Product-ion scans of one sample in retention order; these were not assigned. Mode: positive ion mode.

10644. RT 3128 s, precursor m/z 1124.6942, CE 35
**Short (<5%)** 1096.5981 1067.6477 1038.6250 1105.9901
**Medium (5-30%)** 1106.6495 1065.7802 995.5659
**Tall (>30%)** 1066.5994

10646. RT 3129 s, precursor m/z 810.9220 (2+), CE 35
**Short (<5%)** 666.9302 308.3292 538.4153
**Medium (5-30%)** 666.0331 787.8198 1165.5155 788.6155 723.0234 1065.4241 1221.5552 722.3153 727.5955 801.7055 793.0792 1222.5972 681.1501 794.0067 1066.4409 994.4830
**Tall (>30%)** 736.3190 680.0712 736.9552 1164.4585

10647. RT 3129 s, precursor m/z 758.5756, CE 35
**Short (<5%)** 284.2337 443.5223 503.4017 740.1284 224.1919
**Medium (5-30%)** 575.4852 624.6423 713.7581 520.2618 547.7100 611.2245 616.5291 683.1829 474.5081 249.1340 736.8021 397.3621 711.4736 644.4937 712.4305 531.6140 684.1131 366.2949
**Tall (>30%)** 617.5333 496.3235 502.5393 478.4006 630.1254

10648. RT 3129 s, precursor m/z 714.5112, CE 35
**Tall (>30%)** 573.3955

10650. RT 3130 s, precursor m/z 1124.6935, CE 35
**Short (<5%)** 1067.6257 1096.5472 1038.7489
**Medium (5-30%)** 1106.6121 995.5907
**Tall (>30%)** 1066.5194

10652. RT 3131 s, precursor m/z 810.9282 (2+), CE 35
**Short (<5%)** 1222.5970 994.3340 723.3218
**Medium (5-30%)** 680.4717 679.7601 788.0447 1164.5055 722.5342 737.4217 665.9775 1165.4800 793.1410 1065.4404 1221.5513 801.6026 727.6459 1066.5657
**Tall (>30%)** 736.5460

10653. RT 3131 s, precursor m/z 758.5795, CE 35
**Medium (5-30%)** 615.3315 478.3710 281.0232 617.4672 504.2933 501.2275 573.5838 479.2678 461.6927 327.0276 740.3056 345.2133 646.5867 520.1213 712.2388 505.3939 413.1357 574.9826 607.9460 497.0732 438.3787 741.1902 448.2177 679.4522 735.4162 736.3607
**Tall (>30%)** 496.2041 502.4266

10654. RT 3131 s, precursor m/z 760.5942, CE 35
**Short (<5%)** 478.5211 616.5859 522.6049 725.3856 289.0288 617.9464 282.8942 662.6215 619.5751 340.9104
**Medium (5-30%)** 496.1756 504.4834 575.6429 480.4753 327.3611 497.0734 637.3180 697.2930 598.4434 281.2541 479.5491 503.5140 702.4350 459.4820 558.7061 743.4590
**Tall (>30%)** 547.1650 742.7309

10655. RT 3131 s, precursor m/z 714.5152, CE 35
**Tall (>30%)** 573.3687

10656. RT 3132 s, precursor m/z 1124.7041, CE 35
**Short (<5%)** 1067.5583 1038.5262 1096.6042
**Medium (5-30%)** 1106.5707 995.6372
**Tall (>30%)** 1066.5269

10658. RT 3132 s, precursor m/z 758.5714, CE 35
**Short (<5%)** 418.8391 575.4523 281.2297
**Medium (5-30%)** 740.1899 615.6406 729.3718 502.3055 695.6942 520.6218 249.2045 467.2982 478.2845 295.8841 617.3419 642.3544 692.0850 722.5055 479.4799 741.0869 533.4156 589.4803
**Tall (>30%)** 496.3281 503.5952

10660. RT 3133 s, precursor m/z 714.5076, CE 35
**Tall (>30%)** 573.3784

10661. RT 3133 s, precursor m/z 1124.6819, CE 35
**Short (<5%)** 1038.6213 1096.6781 1067.6613 864.5446
**Medium (5-30%)** 995.6440
**Tall (>30%)** 1066.6733 1106.5795 1065.9814

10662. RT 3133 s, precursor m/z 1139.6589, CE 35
**Short (<5%)** 1010.5458
**Tall (>30%)** 1081.5146 1121.5587

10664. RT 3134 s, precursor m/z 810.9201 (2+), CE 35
**Short (<5%)** 794.1108 308.1829 1066.4424 1166.5278 666.8847 788.9387
**Medium (5-30%)** 788.0994 1164.4707 666.0689 1165.4463 1065.4496 722.3586 723.1269 793.2178 1221.4618 680.9187 727.6000 1222.5048 994.4518 801.6802
**Tall (>30%)** 736.3539 680.0422 737.0139

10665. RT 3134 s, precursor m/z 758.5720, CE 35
**Short (<5%)** 617.6940
**Medium (5-30%)** 281.1694 478.5438 573.4333 740.4128 538.7644 504.3304 410.1117 698.2500 672.8826 743.2510 708.0539 500.6956 319.1577 615.5698 503.1315 723.6354
**Tall (>30%)** 496.2996 502.4070

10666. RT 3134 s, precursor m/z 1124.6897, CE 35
**Short (<5%)** 1096.5886
**Medium (5-30%)** 1065.5885 1106.6252 995.4908 1105.6609
**Tall (>30%)** 1066.6001

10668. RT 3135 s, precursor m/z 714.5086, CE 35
**Tall (>30%)** 573.4115

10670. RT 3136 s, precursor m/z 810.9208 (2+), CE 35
**Short (<5%)** 1222.5195 727.6335 994.4166 1066.4216 789.0255 793.8538
**Medium (5-30%)** 788.1142 1164.5529 722.5065 737.4733 1165.5029 666.4105 1065.4146 793.1514 665.7479 1221.4762 680.9355 723.1878
**Tall (>30%)** 736.5061 680.0517

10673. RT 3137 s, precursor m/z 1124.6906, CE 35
**Short (<5%)** 1096.5846 1038.5984 1067.6752
**Medium (5-30%)** 1106.6348 995.5391 1105.8145
**Tall (>30%)** 1066.6393 1065.7627

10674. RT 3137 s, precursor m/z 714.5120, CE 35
**Tall (>30%)** 573.4382

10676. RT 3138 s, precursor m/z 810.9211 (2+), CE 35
**Short (<5%)** 801.7198 727.6146 1222.6951 994.3339 1066.5806
**Medium (5-30%)** 680.4586 679.8129 1164.5145 722.6064 666.0431 788.4481 787.8240 1165.5078 737.3853 1221.5183 793.1631 1065.4016
**Tall (>30%)** 736.5464

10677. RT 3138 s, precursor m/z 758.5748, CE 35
**Medium (5-30%)** 603.9747 267.0960 601.4586 495.3633 617.4451 339.3290 740.1334 615.2397 478.7230 505.5375 599.8098 445.2266 507.4454 716.8317 573.5046 735.2571 743.6347 714.0148 281.1457 575.6287 741.4202 704.2134 497.3002
**Tall (>30%)** 496.4152 502.2766 629.1905 478.1097 415.3893

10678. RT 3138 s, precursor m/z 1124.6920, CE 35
**Short (<5%)** 1096.5513 1067.6443
**Medium (5-30%)** 1106.5957 995.6295
**Tall (>30%)** 1066.4675

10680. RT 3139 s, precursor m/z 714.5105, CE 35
**Tall (>30%)** 573.3830

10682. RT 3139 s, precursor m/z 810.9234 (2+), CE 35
**Short (<5%)** 680.9377 994.4197 1066.5945
**Medium (5-30%)** 788.1473 1164.4449 665.9899 722.5851 793.5717 1165.4902 737.5245 1065.4775 1221.5110 727.8836
**Tall (>30%)** 736.5673 680.0650

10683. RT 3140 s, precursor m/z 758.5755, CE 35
**Medium (5-30%)** 415.1281 281.2468 429.3671 264.8604 297.0156 743.5618 577.3506 580.4549 243.1955 459.6644 445.4752 338.2256 251.1652 381.9100 509.2644 249.1405 586.2426
**Tall (>30%)** 496.2617 478.3786 617.4722 575.5108 502.2458 660.1118 677.8187 477.4899 666.2841 321.1644 655.7841

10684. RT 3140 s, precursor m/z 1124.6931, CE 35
**Short (<5%)** 1067.5842 1038.5967 1096.6565
**Medium (5-30%)** 1106.6249 995.5552
**Tall (>30%)** 1066.5360

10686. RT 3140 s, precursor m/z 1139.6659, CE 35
**Short (<5%)** 1010.5391 1111.6201
**Tall (>30%)** 1081.5684 1121.5557

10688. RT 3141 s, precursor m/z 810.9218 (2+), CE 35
**Short (<5%)** 994.4609 1222.4561 1066.6288
**Medium (5-30%)** 788.0974 1164.4304 722.5584 1165.5115 793.2316 1221.4958 737.4429 666.3621 1065.5137 665.7127 680.9152 727.6456
**Tall (>30%)** 736.5550 680.0480

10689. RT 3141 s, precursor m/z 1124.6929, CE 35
**Short (<5%)** 994.5040 1096.6448 1038.6787 1067.5967
**Medium (5-30%)** 1106.6273 1105.7272 995.5659
**Tall (>30%)** 1066.6176 1065.6489

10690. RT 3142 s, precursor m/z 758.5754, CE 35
**Short (<5%)** 389.9773
**Medium (5-30%)** 660.2080 680.5534 411.4588 603.3358 498.8111 664.5170 530.7403 249.0188 737.4156 341.2401 667.5169 221.0793 428.9739 479.3994 697.5273 504.6858 445.4641 617.4000 319.0594 552.3372
**Tall (>30%)** 496.3687 281.0730 478.4078 502.8195 520.2784

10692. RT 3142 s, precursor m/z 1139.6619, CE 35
**Short (<5%)** 1010.6295 1082.6122 1053.5939
**Tall (>30%)** 1081.5432 1121.5853

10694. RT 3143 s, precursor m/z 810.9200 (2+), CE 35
**Short (<5%)** 995.3422 728.4347 789.0580 1223.6997 438.7526 626.1908 308.2109
**Medium (5-30%)** 1164.5242 722.5861 666.0125 1165.4669 793.1727 1221.5115 1065.3862 1222.5901 1066.5334 727.5993 1166.6245 801.7631 994.3669 793.9904
**Tall (>30%)** 736.9562 736.3180 679.8054 680.4745 788.1039

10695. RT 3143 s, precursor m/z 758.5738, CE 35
**Medium (5-30%)** 319.1395 617.4069 520.2164 496.8008 691.2498 500.3014 521.3547 670.4086 429.2817 608.9416 740.3608 749.1086 742.6257 573.6821 513.6695 615.3958 666.4936 589.3023 723.1860 741.7304
**Tall (>30%)** 502.3073 496.0857 478.4045 504.4229 488.9368 281.2427 561.5795 726.4835

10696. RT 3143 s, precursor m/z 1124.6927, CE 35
**Short (<5%)** 1038.6566 1067.5278 1096.6561 994.9501
**Medium (5-30%)** 1065.6565 1106.6254 995.6173 1105.7156
**Tall (>30%)** 1066.6008

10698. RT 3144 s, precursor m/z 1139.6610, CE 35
**Short (<5%)** 1111.6411 1082.5530 1053.6687
**Medium (5-30%)** 1010.5872
**Tall (>30%)** 1081.5043 1121.5916

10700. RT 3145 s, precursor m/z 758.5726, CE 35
**Medium (5-30%)** 671.4216 303.9043 669.1015 593.0574 740.6271 504.4514 660.6910 695.0008 573.7156 553.2924 683.4531 325.1249 422.3130 248.9137 327.0420 741.7025 395.1292 733.7193 576.4575
**Tall (>30%)** 496.4202 478.5866 502.4496 697.3347 280.9899 617.0388 617.6724 341.0947 705.3551

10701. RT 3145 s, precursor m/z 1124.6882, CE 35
**Short (<5%)** 994.7213 1096.5703 1038.6047
**Medium (5-30%)** 1106.6488 1105.7728 995.5914
**Tall (>30%)** 1066.6085 1065.5941

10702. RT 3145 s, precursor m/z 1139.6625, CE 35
**Short (<5%)** 1010.5815 1082.5679
**Tall (>30%)** 1081.5726 1121.5767

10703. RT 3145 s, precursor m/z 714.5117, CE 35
**Tall (>30%)** 573.4188

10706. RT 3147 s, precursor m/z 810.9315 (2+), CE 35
**Short (<5%)** 801.6600 1066.4746 727.6464 1222.4329 994.4072 793.9874
**Medium (5-30%)** 679.7950 680.5069 788.1317 1164.5221 737.4490 722.9586 1165.5751 666.5797 665.8401 793.1392 1221.5275 1065.4603 722.3112
**Tall (>30%)** 736.5783

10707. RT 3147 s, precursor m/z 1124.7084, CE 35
**Short (<5%)** 1067.7053 1038.6925 1096.6274
**Medium (5-30%)** 1106.4928 1065.7168 995.5522
**Tall (>30%)** 1066.5975

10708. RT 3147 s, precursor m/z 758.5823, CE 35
**Short (<5%)** 265.2202 437.3051 723.1677
**Medium (5-30%)** 630.6448 670.2568 738.8890 727.2704 347.2506 519.3029 520.3125 712.6700 318.8395 436.1334 615.7146 629.4461 641.3585 502.9221 693.9465 696.1949 575.7809 551.7662 596.3940 326.9584 397.0096
**Tall (>30%)** 478.4254 496.3715 504.5524 502.3155

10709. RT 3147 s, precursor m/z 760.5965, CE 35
**Medium (5-30%)** 610.7060 632.0518 714.6503 743.5020 601.2766 502.5184 681.4487 575.3848 561.5120 327.2404 498.1352 391.1887 741.8360 549.3882 577.5394 265.9780 726.4636 742.7815 683.4878 596.4100 341.3906 728.2131
**Tall (>30%)** 547.1294 553.4472 504.0858 353.2573 504.6906 478.4534

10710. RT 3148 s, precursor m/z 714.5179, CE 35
**Tall (>30%)** 573.3848

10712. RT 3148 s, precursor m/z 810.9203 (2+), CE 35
**Short (<5%)** 308.2613 728.6242 794.1720 679.4885
**Medium (5-30%)** 788.0175 1164.4873 666.0255 722.5681 793.2314 1065.3877 1221.4443 1165.4993 727.6656 994.4111 1066.4274 1222.4673 801.5464 723.3652
**Tall (>30%)** 736.3018 680.1177 736.9497

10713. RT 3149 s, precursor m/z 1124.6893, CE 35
**Short (<5%)** 1038.6853 1067.6167 994.6940 1096.6582
**Medium (5-30%)** 1106.6123 1105.6101 995.6493
**Tall (>30%)** 1066.5930 1065.5831

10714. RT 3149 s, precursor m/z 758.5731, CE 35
**Medium (5-30%)** 723.4815 520.4703 589.6632 575.4660 615.3436 355.1360 658.8564 618.6380 340.9999 740.2448 508.9913 474.1331 503.5672 347.3740 226.9993 437.3200 275.8595
**Tall (>30%)** 496.4445 478.3924 281.2225 617.0154 307.1034 522.3509 492.3831 502.4640 712.2547 371.4603 630.4131

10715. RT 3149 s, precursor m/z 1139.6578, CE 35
**Short (<5%)** 1082.5981 1053.5061 1111.7153
**Medium (5-30%)** 1010.5171
**Tall (>30%)** 1081.5605 1121.5804

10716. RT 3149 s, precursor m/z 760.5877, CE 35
**Medium (5-30%)** 658.0704 496.2881 743.3448 619.4921 575.4109 309.2505 704.1808 724.1537 327.2652 641.5427 380.0741 365.0820 554.1169 543.2397 595.6659 281.0443 350.4083 592.6898 550.9179 255.1174 729.3876 443.4089 319.1962 616.9737
**Tall (>30%)** 547.2340 504.5051 478.4874 503.0118

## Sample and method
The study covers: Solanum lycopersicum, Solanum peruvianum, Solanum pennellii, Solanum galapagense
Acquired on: LTQ-FT (Thermo Fisher Scientific)
Sample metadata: organism: Solanum lycopersicum; cultivar: Micro-Tom; tissue: fruit
Project: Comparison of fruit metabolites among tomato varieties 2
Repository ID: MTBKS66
